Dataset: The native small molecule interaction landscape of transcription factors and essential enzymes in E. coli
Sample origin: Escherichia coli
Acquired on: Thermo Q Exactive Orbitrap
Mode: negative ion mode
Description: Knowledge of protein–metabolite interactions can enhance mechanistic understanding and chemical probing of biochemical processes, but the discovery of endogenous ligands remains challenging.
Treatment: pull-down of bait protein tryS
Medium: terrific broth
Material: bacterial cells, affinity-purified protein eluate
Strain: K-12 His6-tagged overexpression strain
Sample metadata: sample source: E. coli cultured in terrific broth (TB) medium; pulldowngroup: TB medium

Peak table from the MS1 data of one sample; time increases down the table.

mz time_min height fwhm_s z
363.166 3.76 1.6e4 6 -
192.066 3.76 1.4e4 12 -
191.070 3.76 1.3e4 8 -
181.013 3.76 1.2e4 12 -
226.994 3.78 3.0e4 8 -
239.067 3.78 2.2e4 8 -
307.139 3.78 2.2e4 54 -
275.150 3.78 2.0e4 93 -
162.981 3.78 1.9e4 38 -
181.050 3.78 1.9e4 180 -
216.830 3.78 1.5e4 13 -
247.082 3.78 1.5e4 17 -
245.066 3.78 1.4e4 19 -
234.932 3.78 1.3e4 9 -
245.139 3.80 1.4e4 22 -
158.943 3.80 1.3e4 8 -
145.013 3.82 1.7e4 86 -
334.150 3.85 4.8e4 9 -
225.185 3.85 1.8e4 174 -
195.029 3.87 1.6e4 17 -
247.170 3.87 1.5e4 27 -
335.171 3.89 1.2e5 14 1
239.059 3.89 1.7e4 20 -
167.107 3.89 1.2e4 13 -
134.024 3.89 1.2e4 12 -
281.139 3.89 1.2e4 17 -
171.011 3.91 2.1e4 13 -
151.042 3.91 2.0e4 9 -
285.098 3.91 1.6e4 22 -
286.002 3.91 1.4e4 15 -
167.037 3.93 5.0e4 51 -
125.899 3.95 9.2e4 24 -
317.124 3.95 1.7e4 20 -
293.175 3.95 1.4e4 32 -
331.139 3.97 2.1e4 126 -
235.097 3.97 1.8e4 5 -
107.016 3.97 1.3e4 6 -
351.166 3.99 3.1e4 19 -
202.108 4.02 3.3e4 24 -
325.165 4.02 3.1e4 6 -
330.999 4.04 2.8e4 328 -
150.008 4.04 2.1e4 52 -
188.100 4.04 1.9e4 127 -
210.113 4.06 3.8e4 27 -
250.072 4.06 2.0e4 17 -
269.077 4.06 1.8e4 31 -
212.092 4.06 1.7e4 78 -
287.150 4.06 1.6e4 40 -
166.123 4.08 3.5e4 18 -
349.186 4.10 3.3e4 19 -
281.160 4.10 1.4e4 26 -
253.082 4.12 1.2e5 8 -
214.144 4.12 2.9e4 9 -
150.956 4.12 1.8e4 22 -
409.207 4.12 1.8e4 24 -
255.160 4.12 1.5e4 92 -
309.170 4.14 5.3e4 9 -
170.035 4.14 2.3e4 133 -
227.004 4.14 2.2e4 83 -
233.924 4.14 1.6e4 18 -
211.060 4.14 1.5e4 17 -
350.839 4.14 1.4e4 17 -
223.097 4.16 1.8e4 9 -
271.228 4.16 1.4e4 24 -
234.932 4.19 1.5e4 15 -
158.992 4.19 1.2e4 6 -
405.213 4.21 2.3e4 20 -
157.013 4.23 1.4e4 23 -
311.186 4.25 4.5e4 8 -
125.034 4.25 1.9e4 40 -
245.139 4.25 1.4e4 23 -
125.899 4.27 1.2e5 17 -
393.213 4.27 6.2e4 15 -
170.031 4.27 1.6e4 14 -
133.065 4.27 1.5e4 41 -
180.066 4.29 2.4e4 200 -
345.155 4.29 2.0e4 101 -
242.139 4.29 1.6e4 9 -
286.002 4.29 1.6e4 18 -
152.985 4.29 1.5e4 32 -
169.069 4.29 1.5e4 13 -
214.942 4.29 1.5e4 26 -
194.045 4.31 7.7e4 9 -
127.014 4.31 2.1e4 253 -
121.031 4.34 4.8e4 86 -
116.938 4.34 2.2e4 133 -
191.070 4.34 1.4e4 10 -
281.160 4.34 1.2e4 8 -
226.006 4.36 2.6e4 110 -
165.003 4.36 2.4e4 163 -
194.988 4.36 2.2e4 43 -
357.155 4.36 1.6e4 13 -
212.092 4.36 1.5e4 17 -
165.091 4.36 1.4e4 13 -
116.960 4.36 1.3e4 18 -
247.082 4.38 2.1e4 23 -
150.063 4.38 1.8e4 60 -
161.063 4.38 1.4e4 22 -
148.039 4.38 1.4e4 13 -
334.150 4.38 1.3e4 11 -
317.124 4.38 1.3e4 9 -
311.150 4.42 1.5e4 22 -
107.016 4.42 1.4e4 22 -
130.991 4.44 1.9e4 17 -
197.902 4.44 1.8e4 24 -
285.098 4.44 1.6e4 10 -
233.924 4.44 1.5e4 10 -
186.084 4.44 1.3e4 5 -
198.113 4.46 1.2e5 8 -
182.008 4.46 2.6e4 8 -
154.123 4.46 2.3e4 8 -
209.118 4.46 1.7e4 41 -
480.852 4.46 1.6e4 12 -
169.016 4.51 2.8e4 196 -
235.072 4.53 3.1e4 6 -
233.190 4.53 1.2e4 12 -
210.983 4.55 2.2e4 24 -
270.215 4.55 1.4e4 17 -
247.170 4.55 1.2e4 10 -
146.986 4.57 5.8e4 31 -
456.803 4.57 1.9e4 111 -
109.028 4.57 1.7e4 201 -
201.149 4.57 1.2e4 14 -
242.103 4.59 1.5e4 9 -
219.050 4.59 1.3e4 14 -
223.097 4.61 1.5e4 20 -
193.050 4.61 1.4e4 9 -
293.175 4.63 1.7e4 63 -
281.139 4.63 1.5e4 10 -
242.212 4.63 1.4e4 9 -
226.071 4.65 4.4e4 14 -
279.087 4.65 2.6e4 6 -
283.191 4.65 2.1e4 36 -
245.139 4.65 1.4e4 20 -
228.160 4.68 1.2e5 8 -
207.138 4.68 6.7e4 19 -
257.175 4.68 2.1e4 10 -
271.155 4.68 1.6e4 34 -
451.254 4.70 2.6e4 22 -
226.108 4.72 1.9e4 18 -
207.102 4.72 1.8e4 169 -
327.145 4.72 1.6e4 43 -
287.150 4.72 1.5e4 26 -
165.058 4.74 1.1e5 8 -
149.063 4.74 3.1e4 190 -
188.100 4.74 1.9e4 63 -
117.045 4.74 1.5e4 18 -
1381.969 4.74 1.5e4 22 -
233.066 4.74 1.5e4 9 -
232.924 4.76 9.9e4 142 -
158.992 4.76 2.0e4 85 -
359.171 4.76 1.8e4 75 -
233.190 4.76 1.7e4 64 -
325.166 4.76 1.7e4 14 -
133.067 4.76 1.6e4 11 -
150.956 4.76 1.5e4 18 -
182.008 4.78 4.6e4 9 -
186.981 4.78 2.1e4 15 -
137.096 4.78 1.6e4 32 -
233.924 4.78 1.5e4 5 -
211.060 4.78 1.3e4 14 -
193.099 4.80 1.3e5 6 -
285.207 4.82 3.7e4 8 -
341.288 4.82 1.9e4 187 -
214.942 4.82 1.6e4 34 -
194.939 4.85 3.8e4 221 -
201.039 4.85 1.5e4 13 -
185.111 4.87 2.2e4 256 -
162.981 4.87 1.7e4 38 -
242.103 4.87 1.4e4 19 -
157.013 4.87 1.4e4 15 -
267.123 4.89 6.6e4 63 -
165.091 4.89 1.7e4 34 -
169.069 4.91 1.6e4 29 -
341.160 4.93 2.1e4 52 -
107.016 4.93 1.5e4 34 -
125.899 4.95 1.2e5 68 -
201.149 4.99 2.1e4 20 -
207.102 4.99 1.8e4 70 -
270.215 4.99 1.5e4 19 -
149.096 4.99 1.5e4 11 -
350.839 5.02 1.7e4 50 -
189.127 5.02 1.6e4 27 -
227.986 5.04 1.6e4 13 -
341.288 5.06 1.6e4 15 -
186.084 5.06 1.4e4 17 -
181.049 5.08 2.0e4 89 -
297.170 5.08 2.0e4 6 -
132.065 5.08 1.5e4 11 -
193.050 5.08 1.3e4 17 -
271.191 5.10 2.7e4 5 -
162.048 5.10 2.2e4 269 -
259.155 5.10 1.5e4 18 -
155.030 5.12 3.7e4 8 -
391.197 5.12 3.0e4 96 -
150.956 5.12 2.2e4 37 -
249.098 5.12 1.8e4 29 -
197.902 5.12 1.8e4 17 -
125.034 5.12 1.7e4 13 -
226.108 5.12 1.6e4 27 -
